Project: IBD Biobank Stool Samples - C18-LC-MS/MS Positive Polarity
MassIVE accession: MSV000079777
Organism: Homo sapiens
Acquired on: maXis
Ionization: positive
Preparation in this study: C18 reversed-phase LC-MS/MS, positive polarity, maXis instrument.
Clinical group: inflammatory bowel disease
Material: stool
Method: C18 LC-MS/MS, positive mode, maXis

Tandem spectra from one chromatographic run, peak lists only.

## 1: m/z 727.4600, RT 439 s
172.0322;8, 301.1414;11, 321.1688;9,
339.2161;9, 449.1946;10, 482.2363;8,
571.7192;8, 573.6029;8, 708.3940;8,
727.4618;100

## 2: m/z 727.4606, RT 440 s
126.0250;8, 209.0923;7, 275.0894;7,
290.0202;8, 299.1392;7, 301.1436;11,
397.1969;8, 419.1781;10, 572.0378;8,
727.4580;100

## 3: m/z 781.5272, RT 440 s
133.0896;7, 147.0858;6, 166.1008;7,
431.3854;7, 444.2326;6, 491.2754;6,
525.2473;7, 711.3654;6, 757.4216;6,
781.5266;100

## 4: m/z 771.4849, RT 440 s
299.1839;12, 304.2585;19, 305.2623;18,
340.1027;12, 493.2581;15, 494.2596;12,
507.3263;14, 534.6185;12, 674.2632;12,
771.4846;100

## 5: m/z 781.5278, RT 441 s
155.1017;5, 165.0827;6, 177.1103;6,
221.0221;5, 257.1917;6, 273.1312;5,
401.1961;5, 501.3400;7, 502.5959;5,
781.5258;100

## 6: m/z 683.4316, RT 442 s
165.0929;8, 301.1484;9, 305.9745;7,
308.2143;8, 361.2013;7, 405.1695;8,
406.1677;9, 428.8747;8, 476.1923;7,
683.4350;100

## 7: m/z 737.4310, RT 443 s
134.0722;4, 144.0623;3, 147.0526;3,
341.1812;4, 345.9162;3, 457.6715;3,
509.0930;3, 531.1909;3, 735.3800;3,
737.4304;100

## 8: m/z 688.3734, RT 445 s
133.0586;100, 148.9932;18, 177.0746;45,
221.0940;24, 291.1705;18, 293.1452;18,
459.1738;21, 480.9763;18, 503.1991;32,
688.3753;22

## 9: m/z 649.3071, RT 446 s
103.0163;2, 104.0368;1, 133.0563;1,
151.0823;1, 247.1487;2, 481.1492;1,
551.1620;1, 567.8654;1, 647.2932;2,
649.3069;100

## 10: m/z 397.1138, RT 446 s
105.0471;13, 107.0629;64, 119.0596;32,
133.0358;38, 135.0508;100, 145.0695;11,
149.0641;9, 156.0566;9, 171.0783;8,
207.0560;26

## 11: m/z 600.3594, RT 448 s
133.0628;100, 177.0796;51, 221.0985;40,
283.1266;14, 301.0839;30, 302.0930;14,
313.1474;13, 319.1653;23, 341.2516;15,
415.1795;70

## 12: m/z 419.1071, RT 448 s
114.0930;36, 135.0930;37, 148.9963;38,
182.9837;33, 245.0429;45, 255.1647;37,
289.1969;33, 301.0513;33, 337.1131;39,
419.1082;100

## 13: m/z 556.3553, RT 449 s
133.0643;100, 134.0674;27, 175.0694;28,
177.0847;81, 265.1229;20, 283.1310;31,
327.1484;22, 371.1715;97, 535.2134;52,
553.2194;39

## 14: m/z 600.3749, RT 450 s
133.0654;100, 177.0838;41, 219.0893;18,
289.1823;18, 299.0903;24, 301.0929;20,
302.1038;22, 313.1042;42, 415.1903;42,
535.2136;23

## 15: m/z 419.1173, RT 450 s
133.0757;31, 140.0432;32, 147.0004;36,
161.1055;25, 165.0496;25, 273.1797;28,
293.0946;42, 333.1111;39, 357.1649;27,
419.1183;100

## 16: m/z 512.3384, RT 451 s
133.0656;100, 135.0602;12, 177.0835;82,
178.0860;11, 221.1038;15, 283.1347;19,
327.1508;76, 328.1531;25, 341.1450;12,
509.2540;12

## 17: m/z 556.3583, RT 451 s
133.0661;100, 177.0858;40, 178.0873;15,
221.1012;16, 283.1343;26, 285.1302;16,
371.1736;76, 372.1770;23, 535.2159;18,
536.2089;21

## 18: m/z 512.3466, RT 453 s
86.9857;11, 133.0683;100, 151.0773;14,
151.0815;13, 177.0882;57, 239.1194;13,
301.0997;13, 327.1573;95, 328.1669;20,
353.1725;11

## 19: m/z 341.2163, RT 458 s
151.0511;7, 164.8900;6, 210.9943;8,
226.9177;8, 230.8659;7, 255.8933;7,
321.1567;13, 322.1601;9, 339.1701;14,
341.2159;100

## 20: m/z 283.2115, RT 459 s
93.0524;37, 95.0686;51, 107.0664;95,
111.0598;45, 121.0791;100, 135.0915;81,
149.1057;74, 153.0982;41, 163.1182;77,
247.1977;39

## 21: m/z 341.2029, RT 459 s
109.0792;8, 125.0813;8, 163.0413;8,
301.0834;10, 321.1505;33, 322.1559;8,
339.1577;100, 339.2124;9, 339.2614;8,
341.2018;82

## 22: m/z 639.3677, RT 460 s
319.1626;4, 321.1512;26, 339.1581;98,
340.1606;17, 346.2060;5, 357.1660;100,
358.1669;28, 375.1714;35, 376.1763;8,
639.3697;23

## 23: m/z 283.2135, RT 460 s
95.0690;37, 97.0473;47, 107.0666;91,
109.0809;36, 111.0598;57, 121.0794;81,
135.0928;100, 149.1050;73, 163.1192;43,
247.1965;34

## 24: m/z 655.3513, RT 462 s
335.1162;7, 337.1268;91, 338.1297;25,
339.1275;6, 353.1358;10, 354.1384;6,
355.1345;100, 356.1372;24, 373.1406;6,
655.3506;6

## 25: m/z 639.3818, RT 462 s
321.1571;30, 323.2021;6, 339.1651;100,
340.1682;20, 357.1724;89, 358.1748;23,
359.1760;6, 375.1791;29, 376.1824;9,
639.3793;25

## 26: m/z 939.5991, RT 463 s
339.1658;17, 340.1685;4, 357.1724;35,
358.1754;7, 375.1794;20, 376.1832;4,
639.3822;100, 640.3848;40, 641.3854;8,
642.3892;3

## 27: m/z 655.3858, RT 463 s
335.1296;9, 336.1386;5, 337.1443;94,
338.1477;25, 353.1534;8, 355.1537;100,
356.1553;25, 357.1600;5, 373.1589;6,
655.3864;8

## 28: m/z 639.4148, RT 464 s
321.1740;32, 322.1805;12, 339.1833;90,
340.1848;23, 357.1906;100, 358.1931;25,
359.1956;7, 375.2007;43, 376.2006;10,
639.4136;26

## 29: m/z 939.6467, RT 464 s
339.1828;22, 340.1856;4, 357.1907;41,
358.1953;10, 375.1993;15, 376.2032;4,
637.4029;4, 639.4152;100, 640.4178;43,
641.4177;12

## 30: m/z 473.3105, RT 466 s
140.0551;4, 165.0765;3, 183.0604;4,
186.0171;3, 321.1888;6, 339.1926;15,
357.2076;10, 366.2141;4, 428.7833;3,
473.3111;100
